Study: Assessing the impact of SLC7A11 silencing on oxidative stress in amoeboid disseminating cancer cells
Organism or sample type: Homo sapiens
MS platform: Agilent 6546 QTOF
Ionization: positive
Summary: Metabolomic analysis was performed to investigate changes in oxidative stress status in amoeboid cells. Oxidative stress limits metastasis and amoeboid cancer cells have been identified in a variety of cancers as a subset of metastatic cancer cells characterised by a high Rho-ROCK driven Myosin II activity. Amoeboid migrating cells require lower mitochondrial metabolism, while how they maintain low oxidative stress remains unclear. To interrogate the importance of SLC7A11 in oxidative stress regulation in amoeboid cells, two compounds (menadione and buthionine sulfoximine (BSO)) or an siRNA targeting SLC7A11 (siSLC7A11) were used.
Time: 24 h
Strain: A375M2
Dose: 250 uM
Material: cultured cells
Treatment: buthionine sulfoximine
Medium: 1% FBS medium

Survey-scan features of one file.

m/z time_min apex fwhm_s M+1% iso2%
151.096 19.51 4.7e3 22 - -
570.455 19.51 4.6e3 49 - -
109.100 19.51 4.5e3 45 - -
285.093 19.53 1.2e4 6 - -
832.592 19.53 4.3e3 7 - -
389.393 19.54 9.4e3 7 - -
806.575 19.54 8.3e3 4 - -
400.394 19.54 6.6e3 21 - -
406.200 19.54 5.0e3 56 - -
433.175 19.56 2.2e4 6 24 42
455.157 19.56 1.4e4 4 - -
564.424 19.56 4.7e3 13 - -
273.184 19.56 4.2e3 36 - -
585.368 19.56 4.1e3 10 - -
493.238 19.58 1.8e4 7 27 -
189.126 19.58 1.6e4 8 - -
119.085 19.58 7.2e3 19 - -
209.116 19.58 6.3e3 11 - -
535.404 19.58 5.8e3 34 - -
716.546 19.58 5.6e3 22 61 -
342.288 19.58 5.4e3 27 - -
310.308 19.58 4.3e3 21 - -
562.319 19.59 1.3e4 6 - -
567.274 19.59 1.1e4 7 41 -
101.107 19.59 5.8e3 87 - -
488.281 19.59 5.8e3 7 - -
401.285 19.59 5.7e3 24 - -
663.462 19.59 5.2e3 12 - -
497.421 19.59 4.9e3 27 - -
768.584 19.61 8.2e3 24 - -
882.642 19.61 6.3e3 4 - -
453.395 19.61 4.3e3 17 - -
288.251 19.63 5.7e3 14 - -
535.413 19.63 5.0e3 23 - -
318.239 19.64 1.1e4 6 - -
458.418 19.64 8.5e3 4 - -
389.380 19.64 8.4e3 31 - -
547.399 19.64 8.3e3 33 - -
397.198 19.64 6.9e3 5 - -
766.527 19.64 5.2e3 16 - -
